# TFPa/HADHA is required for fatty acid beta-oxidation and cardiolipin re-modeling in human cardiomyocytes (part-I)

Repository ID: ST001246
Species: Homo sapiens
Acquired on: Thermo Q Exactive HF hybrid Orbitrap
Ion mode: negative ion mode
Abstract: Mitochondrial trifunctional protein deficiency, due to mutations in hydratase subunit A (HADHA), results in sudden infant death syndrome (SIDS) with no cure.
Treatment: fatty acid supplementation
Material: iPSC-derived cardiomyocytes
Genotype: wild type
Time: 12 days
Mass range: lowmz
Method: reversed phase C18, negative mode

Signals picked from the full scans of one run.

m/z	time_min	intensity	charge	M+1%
113.0596	11.58	2.9e5	-	-
241.1079	11.58	2.9e5	-	-
246.0613	11.58	2.5e5	-	-
383.1746	11.58	2.5e5	1	19
412.9668	11.58	2.0e5	-	-
252.9473	11.58	1.8e5	-	-
118.9683	11.58	1.8e5	-	-
256.0830	11.58	1.8e5	-	-
129.0545	11.58	1.7e5	-	-
347.1711	11.58	1.5e5	-	-
258.0801	11.58	1.4e5	-	-
233.1544	11.58	1.3e5	-	-
227.0924	11.58	1.2e5	-	-
137.0597	11.58	1.2e5	-	-
248.9969	11.58	1.2e5	-	-
212.0651	11.59	7.3e5	-	-
118.0398	11.59	3.1e5	-	-
143.0200	11.59	2.2e5	-	-
156.9899	11.59	2.1e5	-	-
185.0813	11.59	1.9e5	-	-
352.2129	11.59	1.6e5	-	-
334.9504	11.59	1.6e5	-	-
154.9952	11.59	1.3e5	-	-
270.9749	11.59	3.7e5	-	-
305.1605	11.59	2.0e5	-	-
426.9822	11.59	1.7e5	-	-
321.1556	11.59	1.6e5	-	-
141.0229	11.59	1.5e5	-	-
187.0968	11.59	1.5e5	-	-
141.0474	11.59	1.3e5	-	-
433.2078	11.59	1.3e5	-	-
331.1763	11.59	1.3e5	-	-
447.2237	11.59	1.2e5	-	-
302.9689	11.59	1.2e5	-	-
338.9621	11.59	1.2e5	-	-
359.1713	11.59	1.2e5	-	-
166.0321	11.60	7.1e5	-	-
276.9917	11.60	6.9e5	-	-
212.0158	11.60	6.6e5	-	-
262.9762	11.60	6.1e5	-	-
316.1040	11.60	5.6e5	1	9
155.0704	11.60	5.0e5	-	-
291.0075	11.60	4.7e5	-	-
358.9949	11.60	3.9e5	-	-
298.1300	11.60	3.7e5	-	-
333.1555	11.60	3.6e5	-	-
245.0687	11.60	3.4e5	-	-
226.0902	11.60	3.3e5	-	-
379.1977	11.60	2.8e5	-	-
337.3115	11.60	2.8e5	-	-
317.1606	11.60	2.7e5	-	-
365.2674	11.60	2.6e5	-	-
323.2204	11.60	2.4e5	-	-
351.2519	11.60	2.4e5	-	-
341.1278	11.60	2.3e5	-	-
299.0062	11.60	2.0e5	-	-
291.0439	11.60	2.0e5	-	-
363.2026	11.60	1.9e5	-	-
256.9592	11.60	1.8e5	-	-
375.2026	11.60	1.8e5	-	-
209.0666	11.60	1.7e5	-	-
419.2288	11.60	1.7e5	-	-
405.2130	11.60	1.7e5	-	-
373.0106	11.60	1.6e5	-	-
269.2124	11.60	1.6e5	-	-
587.5085	11.60	1.6e5	-	-
435.2238	11.60	1.6e5	-	-
115.0388	11.60	1.5e5	-	-
185.0422	11.60	1.5e5	-	-
315.1451	11.60	1.5e5	-	-
373.1867	11.60	1.5e5	-	-
615.5396	11.60	1.4e5	-	-
157.0109	11.60	1.4e5	-	-
274.1814	11.60	1.4e5	-	-
345.1369	11.60	1.4e5	-	-
289.1292	11.60	1.3e5	-	-
240.1058	11.60	1.3e5	-	-
267.2330	11.60	1.3e5	-	-
166.9829	11.60	1.2e5	-	-
508.3768	11.60	1.2e5	-	-
384.9719	11.60	1.2e5	-	-
375.1658	11.60	1.2e5	-	-
361.1871	11.60	1.2e5	-	-
212.1001	11.60	1.2e5	-	-
403.1975	11.60	1.2e5	-	-
209.0040	11.61	4.0e5	-	-
359.1535	11.61	2.9e5	-	-
337.2364	11.61	2.6e5	-	-
437.2391	11.61	2.1e5	-	-
407.1922	11.61	1.9e5	-	-
352.9780	11.61	1.6e5	-	-
141.0451	11.61	1.5e5	-	-
421.2084	11.61	1.3e5	-	-
449.2394	11.61	1.2e5	-	-
345.0157	11.61	1.2e5	-	-
114.9350	11.62	2.2e5	-	-
319.1399	11.62	1.2e5	-	-
236.9712	11.63	3.8e5	-	-
102.9556	11.63	2.8e5	-	-
453.2344	11.63	1.8e5	-	-
248.9604	11.63	1.5e5	-	-
116.0242	11.63	1.5e5	-	-
395.1922	11.63	1.4e5	-	-
104.9526	11.63	1.3e5	-	-
243.1236	11.63	1.3e5	-	-
171.0663	11.63	1.2e5	-	-
129.9746	11.64	3.6e5	-	-
259.1188	11.64	2.0e5	-	-
258.2518	11.64	1.9e5	-	-
294.1794	11.64	1.7e5	-	-
144.0267	11.64	1.6e5	-	-
157.9697	11.66	1.3e5	-	-
178.9420	11.66	1.2e5	-	-
185.9106	11.66	1.6e5	-	-
493.3589	11.67	2.3e5	-	-
329.1912	11.67	1.7e5	-	-
305.0230	11.67	1.7e5	-	-
389.2911	11.67	1.6e5	-	-
141.0222	11.67	1.3e5	-	-
405.2679	11.67	1.2e5	-	-
212.0862	11.68	8.3e5	-	-
134.0460	11.68	2.9e5	-	-
114.9350	11.68	2.0e5	-	-
349.2414	11.68	1.3e5	-	-
934.7291	11.68	1.2e5	-	-
212.0154	11.69	6.6e5	-	-
118.0399	11.71	3.6e5	-	-
102.9555	11.71	2.2e5	-	-
129.9746	11.75	2.5e5	-	-
255.0726	11.75	1.9e5	-	-
211.2285	11.75	1.8e5	-	-
212.0181	11.76	8.1e5	-	-
214.0798	11.76	5.7e5	-	-
212.9279	11.77	1.5e5	-	-
102.9307	11.78	2.9e5	-	-
114.9351	11.79	1.8e5	-	-
305.0232	11.79	1.4e5	-	-
146.0237	11.81	1.2e5	-	-
208.3501	11.81	1.2e5	-	-
215.8998	11.81	1.2e5	-	-
469.2657	11.82	1.4e5	-	-
409.2914	11.83	1.5e5	-	-
321.1555	11.83	1.3e5	-	-
373.3145	11.83	1.3e5	-	-
481.3310	11.84	2.9e5	1	39
492.3623	11.84	9.5e5	-	-
212.0196	11.84	7.9e5	-	-
395.2657	11.84	1.9e5	-	-
391.2587	11.84	1.8e5	-	-
140.9851	11.84	1.7e5	-	-
351.2520	11.84	1.3e5	-	-
112.9844	11.85	9.7e5	-	-
439.2839	11.85	1.8e5	-	-
212.0652	11.86	8.0e5	-	-
220.0198	11.87	2.1e5	-	-
277.0281	11.88	1.4e5	-	-
102.9556	11.90	2.3e5	-	-
351.2518	11.91	1.5e5	-	-
212.1000	11.91	1.2e5	-	-
212.0900	11.91	3.8e5	-	-
212.0863	11.92	8.9e5	-	-
577.4150	11.92	3.2e5	-	-
465.3263	11.92	2.9e5	-	-
212.0557	11.92	2.9e5	-	-
777.5938	11.92	2.7e5	-	-
508.3499	11.92	1.6e5	-	-
391.1485	11.92	1.6e5	-	-
508.3762	11.92	1.5e5	-	-
892.6827	11.92	1.4e5	-	-
445.3543	11.92	1.3e5	-	-
605.4475	11.92	1.2e5	-	-
212.1283	11.93	6.2e5	-	-
705.5538	11.93	2.0e5	-	-
212.1314	11.95	7.9e5	-	-
777.5935	11.96	2.7e5	-	-
212.9265	11.96	2.1e5	-	-
211.2275	11.96	2.0e5	-	-
941.7863	11.96	1.5e5	-	-
805.6252	11.96	1.4e5	-	-
891.6807	11.97	1.8e5	-	-
208.3507	11.97	1.6e5	-	-
339.3268	11.97	1.5e5	-	-
212.0933	11.98	2.6e5	-	-
212.0174	11.99	7.4e5	-	-
619.4622	11.99	3.8e5	-	-
383.1747	11.99	2.1e5	-	-
391.1447	11.99	1.5e5	-	-
358.9950	11.99	1.3e5	-	-
431.2291	11.99	1.2e5	-	-
240.1058	11.99	1.2e5	-	-
1001.8076	12.00	2.1e5	1	73
407.1912	12.00	1.6e5	-	-
329.1757	12.00	1.5e5	-	-
116.9197	12.01	2.9e5	-	-
240.9784	12.01	1.3e5	-	-
143.1067	12.01	1.2e5	-	-
819.6408	12.03	4.0e5	-	-
620.4646	12.04	1.8e5	-	-
1013.8262	12.04	1.7e5	-	-
578.4177	12.04	1.7e5	-	-
391.1499	12.04	1.4e5	-	-
391.4345	12.04	1.3e5	-	-
885.9385	12.04	1.2e5	-	-
367.3583	12.04	1.3e5	-	-
248.9733	12.05	1.2e5	-	-
403.3067	12.06	1.7e5	-	-
212.0523	12.07	1.4e5	-	-
212.1321	12.08	7.5e5	-	-
134.0461	12.09	6.3e5	-	-
1115.8940	12.09	5.5e5	1	87
1014.8273	12.09	1.9e5	1	30
216.9336	12.09	1.9e5	-	-
383.1745	12.09	1.7e5	-	-
212.0934	12.09	1.6e5	-	-
391.4294	12.09	1.5e5	-	-
192.9578	12.09	1.5e5	-	-
914.9737	12.09	1.3e5	-	-
212.0591	12.10	3.1e5	-	-
1073.8465	12.10	2.5e5	1	108
337.2363	12.10	2.2e5	-	-
160.9786	12.10	2.1e5	-	-
391.1504	12.10	1.2e5	-	-
204.9400	12.10	1.2e5	-	-
368.2474	12.11	8.1e5	1	6
820.6438	12.11	2.0e5	-	-
326.1877	12.11	1.8e5	-	-
927.9863	12.11	1.7e5	1	69
407.2834	12.11	1.5e5	-	-
1101.8781	12.11	1.2e5	1	106
394.2632	12.11	8.1e5	1	24
417.3223	12.11	3.8e5	-	-
339.2329	12.11	3.7e5	-	-
365.2673	12.11	3.2e5	-	-
933.7274	12.11	2.6e5	1	59
151.0390	12.11	2.4e5	-	-
391.2583	12.11	2.0e5	-	-
913.9710	12.11	1.9e5	-	-
615.5394	12.11	1.9e5	-	-
339.3268	12.11	1.8e5	-	-
323.2205	12.11	1.7e5	-	-
403.1973	12.11	1.6e5	-	-
267.2331	12.11	1.5e5	-	-
217.1076	12.11	1.5e5	-	-
158.9851	12.11	1.2e5	-	-
466.3279	12.11	1.2e5	-	-
212.1290	12.12	7.4e5	1	8
212.0155	12.12	6.0e5	-	-
200.9969	12.13	1.2e5	-	-
1055.8730	12.15	2.4e5	-	-
212.9261	12.16	2.1e5	-	-
211.2279	12.16	1.9e5	-	-
956.0175	12.16	1.7e5	-	-
575.1380	12.16	1.2e5	-	-
587.5085	12.16	1.2e5	-	-
212.1003	12.17	1.3e5	-	-
299.2592	12.18	1.6e5	-	-
1056.8758	12.18	1.9e5	-	-
212.0853	12.19	7.3e5	-	-
970.0319	12.21	1.8e5	1	70
137.0597	12.22	1.4e5	-	-
208.3528	12.22	1.3e5	-	-
339.3268	12.22	1.6e5	-	-
998.0646	12.23	1.3e5	1	85
212.0590	12.24	3.3e5	-	-
1012.0798	12.24	1.4e5	1	90
301.2173	12.24	1.2e5	-	-
212.0855	12.26	7.2e5	-	-
212.0160	12.27	5.9e5	-	-
363.2026	12.27	1.7e5	-	-
116.9273	12.28	9.8e5	-	-
297.1530	12.28	2.0e5	-	-
160.9785	12.28	1.8e5	-	-
136.8906	12.28	1.4e5	-	-
325.1843	12.28	8.8e5	-	-
311.1688	12.28	8.1e5	-	-
258.2518	12.28	4.5e5	-	-
259.1188	12.28	3.3e5	-	-
273.1346	12.28	3.0e5	-	-
389.2911	12.28	2.1e5	-	-
1040.1107	12.28	1.8e5	1	84
395.1923	12.28	1.5e5	-	-
137.0597	12.28	1.5e5	-	-
315.1814	12.28	1.2e5	-	-
212.0934	12.29	2.0e5	-	-
277.1294	12.29	1.3e5	-	-
269.1395	12.29	1.3e5	-	-
349.1868	12.32	1.2e5	-	-
352.2130	12.32	2.1e5	-	-
138.0185	12.32	1.3e5	-	-
1082.1584	12.32	1.2e5	-	-
113.9970	12.33	1.6e5	-	-
212.0212	12.34	5.3e5	-	-
347.1712	12.34	2.7e5	-	-
1061.9416	12.34	2.2e5	1	69
437.2393	12.34	1.7e5	-	-
294.1793	12.35	3.1e5	-	-
199.1699	12.35	2.7e5	-	-
157.9697	12.35	1.6e5	-	-
1096.1728	12.35	1.6e5	1	64
307.1399	12.35	1.3e5	-	-
419.2288	12.36	1.8e5	-	-
391.1978	12.36	2.4e5	-	-
212.1336	12.37	5.1e5	-	-
143.0703	12.37	2.5e5	-	-
212.1302	12.38	6.3e5	-	-
223.9844	12.38	4.3e5	-	-
297.2798	12.38	2.0e5	-	-
421.2081	12.38	1.8e5	-	-
173.0811	12.38	1.8e5	-	-
275.1501	12.38	1.5e5	-	-
213.1491	12.38	1.4e5	-	-
263.9499	12.39	8.3e5	-	-
113.0596	12.39	4.1e5	-	-
269.2124	12.39	2.8e5	-	-
305.1606	12.39	2.6e5	-	-
215.0918	12.39	2.5e5	-	-
130.9910	12.39	2.3e5	-	-
407.1920	12.39	2.1e5	-	-
285.2708	12.39	2.1e5	-	-
315.1451	12.39	1.9e5	-	-
157.0860	12.39	1.9e5	-	-
274.1814	12.39	1.7e5	-	-
433.2080	12.39	1.5e5	-	-
217.1076	12.39	1.5e5	-	-
331.1398	12.39	1.5e5	-	-
1124.2043	12.39	1.4e5	1	69
305.0232	12.39	1.4e5	-	-
301.1655	12.39	1.3e5	-	-
173.0448	12.39	1.3e5	-	-
393.2134	12.39	1.3e5	-	-
1139.2242	12.39	1.2e5	-	-
232.1704	12.39	1.2e5	-	-
349.1502	12.39	1.2e5	-	-
340.2031	12.39	1.2e5	-	-
339.3268	12.39	1.7e5	-	-
211.0971	12.40	1.5e5	-	-
335.1712	12.40	1.2e5	-	-
134.0461	12.42	8.5e5	-	-
339.2000	12.42	4.5e5	-	-
169.0861	12.42	1.3e5	-	-
447.2236	12.42	1.2e5	-	-
212.0652	12.43	6.3e5	-	-
143.1066	12.43	2.0e5	-	-
212.0862	12.43	6.7e5	-	-
225.1129	12.43	1.5e5	-	-
333.1556	12.44	3.8e5	-	-
213.1855	12.44	1.7e5	-	-
345.1918	12.44	1.3e5	-	-
411.2883	12.44	1.2e5	-	-
121.9428	12.45	3.3e5	-	-
361.1871	12.45	1.9e5	-	-
271.1188	12.45	1.5e5	-	-
221.1544	12.45	1.3e5	-	-
155.0704	12.46	5.7e5	1	8
158.9852	12.46	3.2e5	-	-
373.1868	12.46	1.6e5	-	-
370.2441	12.46	1.6e5	-	-
257.2394	12.46	1.3e5	-	-
417.2133	12.46	1.3e5	-	-
196.9650	12.46	1.2e5	-	-
119.9458	12.46	9.2e5	-	-
290.9689	12.46	5.5e5	-	-
409.2911	12.46	3.5e5	-	-
473.2828	12.46	3.3e5	-	-
227.0922	12.46	2.9e5	-	-
265.9471	12.46	2.5e5	-	-
245.1030	12.46	2.3e5	-	-
287.1144	12.46	2.2e5	-	-
136.8906	12.46	2.0e5	-	-
359.1713	12.46	1.9e5	-	-
213.9633	12.46	1.6e5	-	-
255.0873	12.46	1.5e5	-	-
236.0960	12.46	1.4e5	-	-
449.2396	12.46	1.2e5	-	-
201.1128	12.46	1.2e5	-	-
150.0009	12.47	5.3e5	-	-
437.2394	12.47	1.6e5	-	-
212.0590	12.48	2.8e5	-	-
212.9253	12.48	1.6e5	-	-
227.2014	12.49	9.7e5	1	19
171.1382	12.49	8.3e5	-	-
212.1305	12.49	7.1e5	-	-
269.2487	12.49	5.9e5	-	-
241.2170	12.49	5.5e5	-	-
297.2436	12.49	3.6e5	-	-
241.1079	12.49	3.5e5	-	-
257.9472	12.49	3.3e5	-	-
321.1555	12.49	3.1e5	-	-
311.2956	12.49	3.1e5	-	-
317.1606	12.49	3.0e5	-	-
379.1976	12.49	2.6e5	-	-
243.1236	12.49	2.6e5	-	-
265.1480	12.49	2.3e5	-	-
405.2129	12.49	2.3e5	-	-
185.0812	12.49	2.3e5	-	-
129.0545	12.49	2.2e5	-	-
282.2521	12.49	2.2e5	-	-
212.0541	12.49	2.0e5	-	-
331.1763	12.49	1.9e5	-	-
289.1293	12.49	1.9e5	-	-
